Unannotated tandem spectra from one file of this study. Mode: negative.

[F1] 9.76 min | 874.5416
Big peaks (>20%) at m/z 329.2487.
Mid-size peaks (5-20%) at m/z 215.0559,226.0779,228.7805,285.2587,481.6817,643.5254,708.5575,739.3541,776.5671.

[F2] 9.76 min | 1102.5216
Big peaks (>20%) at m/z 78.9585,96.9697,198.9175,216.9284.
Mid-size peaks (5-20%) at m/z 215.8427,475.3258,648.6316,740.3249,780.0136.

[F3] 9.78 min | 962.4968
Big peaks (>20%) at m/z 281.2484,283.2641,744.5557,864.5265.
Mid-size peaks (5-20%) at m/z 78.9587,96.9697,198.9186,216.9285,309.2791,863.1687.

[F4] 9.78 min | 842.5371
Big peaks (>20%) at m/z 281.2489,283.2646,744.5580.
Mid-size peaks (5-20%) at m/z 78.9588,152.9960,333.2798,337.3118,339.3276,365.3430,755.5648.

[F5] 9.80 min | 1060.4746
Big peaks (>20%) at m/z 96.9697,198.9183,216.9283,281.2491,283.2646,744.5559,864.5201.
Mid-size peaks (5-20%) at m/z 78.9585,266.7917,652.2253.

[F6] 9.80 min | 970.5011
Big peaks (>20%) at m/z 96.9695,305.2483,333.2807,752.5647,872.5233.
Mid-size peaks (5-20%) at m/z 198.9181,216.9285,464.3164.
Small peaks (<5%) at m/z 139.1225,334.2844.

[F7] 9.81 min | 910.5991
Big peaks (>20%) at m/z 78.9588,96.9697.
Small peaks (<5%) at m/z 874.4813.

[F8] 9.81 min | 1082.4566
Big peaks (>20%) at m/z 78.9586,96.9697,198.9181,216.9287,281.2491,283.2649,300.8658,744.5602,966.4647.
Mid-size peaks (5-20%) at m/z 433.3049.

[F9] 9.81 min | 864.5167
Big peaks (>20%) at m/z 281.2488,283.2645,744.5622.
Mid-size peaks (5-20%) at m/z 96.9695.

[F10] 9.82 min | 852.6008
Big peaks (>20%) at m/z 78.9588,96.9697,333.2808,334.2841.
Mid-size peaks (5-20%) at m/z 305.2496,335.2870,754.5695.
Small peaks (<5%) at m/z 306.2508,307.2579.

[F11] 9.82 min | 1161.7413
Big peaks (>20%) at m/z 152.9960,279.2325,1161.7377.
Mid-size peaks (5-20%) at m/z 253.2180,281.2464,391.3128,435.2549,669.4551,804.2183,893.0159.

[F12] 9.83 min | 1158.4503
Big peaks (>20%) at m/z 198.9176,216.9289,281.2492,744.5570,864.5161.
Mid-size peaks (5-20%) at m/z 96.9700,283.2647,314.9052,937.0111,977.4099.

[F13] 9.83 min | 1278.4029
Big peaks (>20%) at m/z 216.9288,281.2487,300.8654,318.8768,336.8881,744.5632,917.7764,939.0276,966.4656,984.4819.

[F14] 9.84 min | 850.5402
Big peaks (>20%) at m/z 333.2803,752.5627.
Mid-size peaks (5-20%) at m/z 305.2490,436.2835.
Small peaks (<5%) at m/z 96.9698,334.2823,418.2735.

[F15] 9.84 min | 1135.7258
Big peaks (>20%) at m/z 78.9588,152.9959,253.2175,281.2494,407.2214,1135.7267.
Mid-size peaks (5-20%) at m/z 389.2115,671.4645.
Small peaks (<5%) at m/z 279.2319,435.2524.

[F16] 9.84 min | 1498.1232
Big peaks (>20%) at m/z 281.2489,282.2527,283.2650,333.2803,334.2828,745.5624,752.5676,753.5699.
Mid-size peaks (5-20%) at m/z 557.9119,744.5579.

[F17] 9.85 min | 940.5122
Big peaks (>20%) at m/z 281.2487,283.2644,744.5587.
Mid-size peaks (5-20%) at m/z 78.9586,95.0213,96.9695,162.9501,195.1646,642.7850,755.5609.

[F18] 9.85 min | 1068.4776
Big peaks (>20%) at m/z 216.9282,333.2791,752.5627,872.5258.
Mid-size peaks (5-20%) at m/z 96.9696,139.1828,178.9225,198.9182,436.2844,688.0490.

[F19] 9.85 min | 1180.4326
Big peaks (>20%) at m/z 216.9295,281.2496,300.8666,318.8775,336.8884,744.5554,966.4651.
Mid-size peaks (5-20%) at m/z 198.9177,283.2627,864.5103.

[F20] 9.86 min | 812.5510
Big peaks (>20%) at m/z 281.2488,283.2647.
Mid-size peaks (5-20%) at m/z 267.2344,295.2641,714.5486,744.5591.

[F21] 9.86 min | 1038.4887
Big peaks (>20%) at m/z 194.9466,281.2492,744.5632.
Mid-size peaks (5-20%) at m/z 96.9694,130.0133,176.9363,214.8239,216.0202,507.9597,609.8026.

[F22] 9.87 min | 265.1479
Big peaks (>20%) at m/z 96.9601,265.1481.

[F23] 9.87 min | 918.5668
Big peaks (>20%) at m/z 303.2330,337.3114,820.5884.
Mid-size peaks (5-20%) at m/z 273.0578,297.3712,337.9219,416.8613,468.9120,693.5244,768.6920.

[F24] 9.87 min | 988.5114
Big peaks (>20%) at m/z 281.2492,309.2811,770.5772,890.5369.
Mid-size peaks (5-20%) at m/z 78.9588,96.9695,117.0863,198.9194,413.9152,540.3045.

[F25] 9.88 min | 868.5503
Big peaks (>20%) at m/z 281.2488,309.2802,770.5729.
Mid-size peaks (5-20%) at m/z 78.9588,152.9957,365.3426.
Small peaks (<5%) at m/z 140.0118,279.2331,337.3127,781.5695.

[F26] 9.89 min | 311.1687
Big peaks (>20%) at m/z 311.1690.
Small peaks (<5%) at m/z 91.3242,183.0123.

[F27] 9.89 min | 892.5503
Big peaks (>20%) at m/z 96.9695,303.2329,311.2957,794.5735.
Mid-size peaks (5-20%) at m/z 134.1437,259.2440,262.7408,475.3527,511.8380,540.9139.

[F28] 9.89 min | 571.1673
Big peaks (>20%) at m/z 473.1899.
Small peaks (<5%) at m/z 474.1940.

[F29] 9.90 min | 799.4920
Big peaks (>20%) at m/z 152.9960,281.2474,283.2651.
Mid-size peaks (5-20%) at m/z 78.9588,309.2804,419.2578,462.2078,515.2791,643.9393,701.5158.

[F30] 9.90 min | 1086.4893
Big peaks (>20%) at m/z 78.9588,96.9696,216.9284,281.2496,890.5333.
Mid-size peaks (5-20%) at m/z 100.9318,309.2795,549.5816,770.5753,907.3011.

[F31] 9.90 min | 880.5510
Big peaks (>20%) at m/z 96.9694,283.2644,319.2635,782.5753.
Mid-size peaks (5-20%) at m/z 84.8736,107.9106,203.1470,216.2212,305.2494,360.3200.

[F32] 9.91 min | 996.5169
Big peaks (>20%) at m/z 333.2798,778.5792.
Mid-size peaks (5-20%) at m/z 78.9586,91.0919,96.9695,97.0027,182.0626,193.9615,829.5582.

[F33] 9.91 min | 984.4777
Big peaks (>20%) at m/z 198.9181,281.2484,283.2637,744.5492.
Mid-size peaks (5-20%) at m/z 127.8508,378.7917,724.1469,759.2097,772.9514,853.8299.

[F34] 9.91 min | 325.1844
Big peaks (>20%) at m/z 325.1846.
Small peaks (<5%) at m/z 91.3234,183.0122.

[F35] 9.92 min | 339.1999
Big peaks (>20%) at m/z 339.1999.
Small peaks (<5%) at m/z 70.0916,96.9693,124.0553,144.9219,183.0116,190.1692,276.2352,329.9552,332.1000.

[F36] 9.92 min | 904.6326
Big peaks (>20%) at m/z 78.9587,96.9696.
Mid-size peaks (5-20%) at m/z 179.0713,322.0887,451.8978,465.5108.

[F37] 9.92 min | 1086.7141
Big peaks (>20%) at m/z 78.9587,96.9695,281.2485.
Mid-size peaks (5-20%) at m/z 198.9182,216.9284,309.2803,770.5725,890.5403.
Small peaks (<5%) at m/z 520.0176,674.0367.

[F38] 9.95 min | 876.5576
Big peaks (>20%) at m/z 168.0431,333.2800,778.5807,816.6703.
Mid-size peaks (5-20%) at m/z 78.9587,331.2639.
Small peaks (<5%) at m/z 462.2988,647.5726.

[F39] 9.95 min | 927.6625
Big peaks (>20%) at m/z 78.9587,96.9697.
Mid-size peaks (5-20%) at m/z 168.0440,624.6122,815.6707.
Small peaks (<5%) at m/z 75.9425,181.1407,207.8582,650.9429.

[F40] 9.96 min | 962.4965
Big peaks (>20%) at m/z 96.9696,281.2484,744.5569,864.5121.
Mid-size peaks (5-20%) at m/z 189.0911,198.9175,283.2654,632.7603,851.7559,901.3546.

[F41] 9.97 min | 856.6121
Big peaks (>20%) at m/z 78.9588,96.9694,152.9960,269.2493,281.2522,351.3274,358.7991,487.3211,769.5825.

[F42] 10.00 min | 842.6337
Big peaks (>20%) at m/z 281.2489,283.2645,305.2489,339.3268,744.5539,782.6115.
Mid-size peaks (5-20%) at m/z 78.9588,152.9955,279.2336,755.5650.

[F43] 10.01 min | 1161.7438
Big peaks (>20%) at m/z 152.9957,281.2479,1161.7399.
Mid-size peaks (5-20%) at m/z 96.9692,174.0750,279.2335,407.2195,560.6747,806.6568,1113.3423.

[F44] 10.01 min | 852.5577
Big peaks (>20%) at m/z 305.2494,333.2798,754.5738.
Mid-size peaks (5-20%) at m/z 306.2524,571.8896,648.1446,761.9883,831.8390.

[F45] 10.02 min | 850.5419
Big peaks (>20%) at m/z 305.2492,752.5632.
Mid-size peaks (5-20%) at m/z 446.3048,464.3152.

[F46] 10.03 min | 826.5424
Big peaks (>20%) at m/z 281.2487,728.5702.
Mid-size peaks (5-20%) at m/z 464.3158.
Small peaks (<5%) at m/z 446.3000,705.4578.

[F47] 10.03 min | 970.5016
Big peaks (>20%) at m/z 305.2491,752.5616,872.5247.
Mid-size peaks (5-20%) at m/z 96.9696,198.9183,464.3155.
Small peaks (<5%) at m/z 78.9589,446.3047.

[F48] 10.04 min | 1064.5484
Big peaks (>20%) at m/z 78.9587,96.9695,194.9465.
Mid-size peaks (5-20%) at m/z 91.0510,118.8559,138.9931,176.9361,408.4084,868.5869.

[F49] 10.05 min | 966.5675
Big peaks (>20%) at m/z 78.9586,96.9696.
Mid-size peaks (5-20%) at m/z 176.9362,194.9462,203.9359,307.2658,475.0878,577.3155,770.5700.
Small peaks (<5%) at m/z 873.9915.

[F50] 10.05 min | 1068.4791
Big peaks (>20%) at m/z 96.9696,198.9178,216.9288,305.2489,464.3140,752.5634,872.5208.
Mid-size peaks (5-20%) at m/z 78.9587,540.3950,958.8251.

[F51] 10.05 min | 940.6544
Big peaks (>20%) at m/z 78.9588,96.9696.

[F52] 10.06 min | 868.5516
Big peaks (>20%) at m/z 96.9696,283.2644,307.2647,770.5711.
Mid-size peaks (5-20%) at m/z 78.9587,152.9961,281.2492.
Small peaks (<5%) at m/z 253.2177,480.3097,781.5762.

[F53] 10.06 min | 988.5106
Big peaks (>20%) at m/z 96.9695,198.9166,283.2649,307.2636,770.5789,890.5328.
Mid-size peaks (5-20%) at m/z 216.9276,309.2788,651.6492,876.3431.

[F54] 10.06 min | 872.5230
Big peaks (>20%) at m/z 305.2489,752.5652.
Mid-size peaks (5-20%) at m/z 96.9691,281.2491,464.3133.

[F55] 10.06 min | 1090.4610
Big peaks (>20%) at m/z 96.9696,198.9178,300.8667,305.2492,318.8765,752.5605.
Mid-size peaks (5-20%) at m/z 78.9587,216.9290,872.5226,974.4762.

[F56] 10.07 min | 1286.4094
Big peaks (>20%) at m/z 216.9292,300.8665,305.2491,318.8765,336.8870,752.5641,974.4704,992.4948.
Mid-size peaks (5-20%) at m/z 198.9183,866.3871.

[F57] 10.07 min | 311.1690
Big peaks (>20%) at m/z 311.1690.
Small peaks (<5%) at m/z 183.0115.

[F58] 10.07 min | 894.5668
Big peaks (>20%) at m/z 96.9696,279.2325,281.2494,307.2645,309.2809,796.5898.
Mid-size peaks (5-20%) at m/z 78.9588,335.2955,337.3129,365.3416.

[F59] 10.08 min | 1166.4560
Big peaks (>20%) at m/z 96.9695,216.9282,305.2477,752.5592,872.5258.
Mid-size peaks (5-20%) at m/z 198.9180,209.0726,314.9053.

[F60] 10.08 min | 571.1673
Big peaks (>20%) at m/z 473.1902.
Small peaks (<5%) at m/z 474.1920,491.1998.

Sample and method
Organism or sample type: Homo sapiens
MS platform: Thermo Q Exactive Orbitrap
Method: negative polarity, reversed-phase C18
Material: LNCaP AI cells
Strain: LNCaP AI
Extract: butanol-methanol (1:1)
This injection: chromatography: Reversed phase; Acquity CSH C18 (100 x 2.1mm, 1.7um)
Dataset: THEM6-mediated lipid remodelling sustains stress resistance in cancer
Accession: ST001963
